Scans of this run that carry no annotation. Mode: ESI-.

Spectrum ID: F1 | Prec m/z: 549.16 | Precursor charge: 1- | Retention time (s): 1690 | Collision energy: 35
m/z (Th)	rel_int %
504.30	100
503.67	7
531.48	6
460.30	5
459.63	5
370.10	5

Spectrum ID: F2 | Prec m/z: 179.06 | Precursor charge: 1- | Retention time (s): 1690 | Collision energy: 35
m/z (Th)	rel_int %
161.95	100
144.10	74
119.91	50
136.02	47
90.07	45
101.49	35
131.86	34
143.49	27
118.85	26
151.44	21
88.12	18
117.87	15
86.93	12
108.06	10
162.87	10
138.21	8
165.04	7
102.20	6

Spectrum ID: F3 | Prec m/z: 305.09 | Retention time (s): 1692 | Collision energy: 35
m/z (Th)	rel_int %
143.00	100
215.05	96
287.08	91
161.03	51
125.06	49
275.23	43
113.01	43
245.06	40
179.02	35
259.07	31
197.08	31
100.91	26
261.08	24
166.94	23
126.92	19
257.10	18
131.10	17
277.25	16

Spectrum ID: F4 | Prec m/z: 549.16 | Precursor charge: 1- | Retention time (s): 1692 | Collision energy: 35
m/z (Th)	rel_int %
504.36	100
503.69	19
532.27	6
506.25	6
370.28	5
490.40	5
388.17	4
303.92	4

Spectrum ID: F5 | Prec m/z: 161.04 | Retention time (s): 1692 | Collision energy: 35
m/z (Th)	rel_int %
112.90	100
130.95	42
100.90	21
142.88	19
97.07	15
70.83	14
133.02	13
89.02	12
72.69	11
117.02	9
84.87	7
98.93	6

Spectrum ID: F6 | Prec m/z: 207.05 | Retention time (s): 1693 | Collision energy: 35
m/z (Th)	rel_int %
160.98	100
163.13	44
128.98	13
189.05	10
143.96	7
112.94	6
135.01	6
100.86	5
85.02	5
145.13	4

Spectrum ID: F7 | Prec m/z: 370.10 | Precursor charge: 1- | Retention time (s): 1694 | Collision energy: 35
m/z (Th)	rel_int %
324.12	100
323.26	24

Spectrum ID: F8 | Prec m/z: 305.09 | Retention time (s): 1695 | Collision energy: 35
m/z (Th)	rel_int %
287.06	100
143.01	90
124.98	72
160.96	70
112.96	66
215.09	63
274.68	55
244.82	38
275.33	36
258.96	34
179.11	33
197.14	32
154.91	30
261.11	25
185.13	24
231.11	23
96.98	17
127.02	15

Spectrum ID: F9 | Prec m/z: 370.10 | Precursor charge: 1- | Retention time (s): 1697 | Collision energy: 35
m/z (Th)	rel_int %
324.16	100
323.16	72

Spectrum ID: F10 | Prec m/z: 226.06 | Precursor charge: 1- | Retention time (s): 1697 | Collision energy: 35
m/z (Th)	rel_int %
180.01	100
179.23	23
182.04	10

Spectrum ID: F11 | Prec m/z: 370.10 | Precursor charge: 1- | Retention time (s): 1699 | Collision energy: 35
m/z (Th)	rel_int %
324.24	100
323.15	28

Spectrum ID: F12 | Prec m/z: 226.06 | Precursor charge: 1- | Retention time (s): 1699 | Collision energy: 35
m/z (Th)	rel_int %
180.01	100
179.04	33
182.10	6
154.11	4

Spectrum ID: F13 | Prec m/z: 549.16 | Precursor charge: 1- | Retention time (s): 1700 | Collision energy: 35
m/z (Th)	rel_int %
504.19	100
514.21	7
448.20	6

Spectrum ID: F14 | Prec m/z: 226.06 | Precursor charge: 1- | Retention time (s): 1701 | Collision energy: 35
m/z (Th)	rel_int %
180.00	100
179.09	21
182.23	8
178.16	5

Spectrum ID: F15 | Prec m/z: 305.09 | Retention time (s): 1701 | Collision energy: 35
m/z (Th)	rel_int %
142.95	100
287.06	95
161.06	68
215.05	52
125.04	45
259.21	43
197.03	43
112.98	42
245.09	38
275.19	37
274.32	31
233.02	30
179.02	25
154.75	21
230.97	18
277.14	17
260.98	17
118.85	16

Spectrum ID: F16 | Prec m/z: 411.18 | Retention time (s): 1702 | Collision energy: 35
m/z (Th)	rel_int %
365.22	100

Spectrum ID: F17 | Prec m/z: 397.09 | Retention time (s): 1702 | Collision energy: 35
m/z (Th)	rel_int %
323.10	100
351.02	59
379.27	5
369.12	5

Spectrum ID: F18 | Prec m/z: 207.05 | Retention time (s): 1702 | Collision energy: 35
m/z (Th)	rel_int %
162.82	100
160.95	79
179.11	61
188.94	38
142.83	25
129.02	19
192.06	11
176.86	7
135.08	7
118.83	7
145.27	6
116.97	5
100.89	5
86.99	5
74.87	5

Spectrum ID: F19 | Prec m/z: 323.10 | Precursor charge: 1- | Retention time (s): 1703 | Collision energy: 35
m/z (Th)	rel_int %
160.90	100
233.10	77
305.16	45
112.96	34
277.12	33
143.01	32
100.86	24
179.09	17
203.09	13
220.96	11
293.16	9
235.10	8
215.05	7
167.02	7
262.94	7
159.02	6
130.98	6
118.99	6

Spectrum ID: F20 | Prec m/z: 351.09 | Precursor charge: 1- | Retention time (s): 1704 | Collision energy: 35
m/z (Th)	rel_int %
305.14	100
189.08	12
304.46	6
291.11	5
323.21	4

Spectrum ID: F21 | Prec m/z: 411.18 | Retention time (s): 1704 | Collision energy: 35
m/z (Th)	rel_int %
365.15	100

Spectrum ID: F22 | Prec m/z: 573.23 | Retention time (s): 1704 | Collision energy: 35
m/z (Th)	rel_int %
527.32	100
555.39	8
411.31	7
537.36	5
231.11	5
529.40	4

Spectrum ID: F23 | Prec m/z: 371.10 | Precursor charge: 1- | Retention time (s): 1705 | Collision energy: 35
m/z (Th)	rel_int %
325.12	100
323.26	17
324.23	12

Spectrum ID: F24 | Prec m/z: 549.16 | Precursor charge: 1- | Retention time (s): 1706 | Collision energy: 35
m/z (Th)	rel_int %
503.26	100

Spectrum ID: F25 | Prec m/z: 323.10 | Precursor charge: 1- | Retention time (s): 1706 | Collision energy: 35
m/z (Th)	rel_int %
160.95	100
233.00	77
305.09	38
277.11	38
112.90	31
100.92	27
143.01	26
178.94	20
221.07	12
203.00	9
293.09	8
235.10	7
124.88	7
118.94	6
275.16	6
131.00	5

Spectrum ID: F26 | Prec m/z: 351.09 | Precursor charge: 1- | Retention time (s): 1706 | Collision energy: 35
m/z (Th)	rel_int %
305.02	100
188.99	12
291.16	6

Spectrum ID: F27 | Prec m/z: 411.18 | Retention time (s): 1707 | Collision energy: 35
m/z (Th)	rel_int %
365.24	100
323.18	4

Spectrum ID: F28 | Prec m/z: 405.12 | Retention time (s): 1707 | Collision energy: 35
m/z (Th)	rel_int %
225.20	100
359.11	90
387.09	69
268.95	43
271.17	39
299.32	33
345.34	31
179.20	26
361.03	24
297.51	24
313.29	23
315.41	23
325.22	21
291.22	20
140.98	19
309.15	18
372.91	15
307.67	14

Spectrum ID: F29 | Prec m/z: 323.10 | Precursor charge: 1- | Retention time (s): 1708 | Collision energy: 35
m/z (Th)	rel_int %
160.96	100
233.09	73
305.13	44
277.09	32
142.97	25
113.00	22
100.91	21
203.07	17
221.10	16
179.03	16
293.05	9
275.15	8
235.21	8
263.06	7
125.02	5
130.97	5
215.08	5
118.95	5

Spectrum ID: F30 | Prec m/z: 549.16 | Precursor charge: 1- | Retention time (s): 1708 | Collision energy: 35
m/z (Th)	rel_int %
503.29	100

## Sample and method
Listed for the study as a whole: food metagenome, blank sample
Mass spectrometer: LTQ-FT (Thermo Fisher Scientific)
This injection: food: Honey; organism: food metagenome
Dataset: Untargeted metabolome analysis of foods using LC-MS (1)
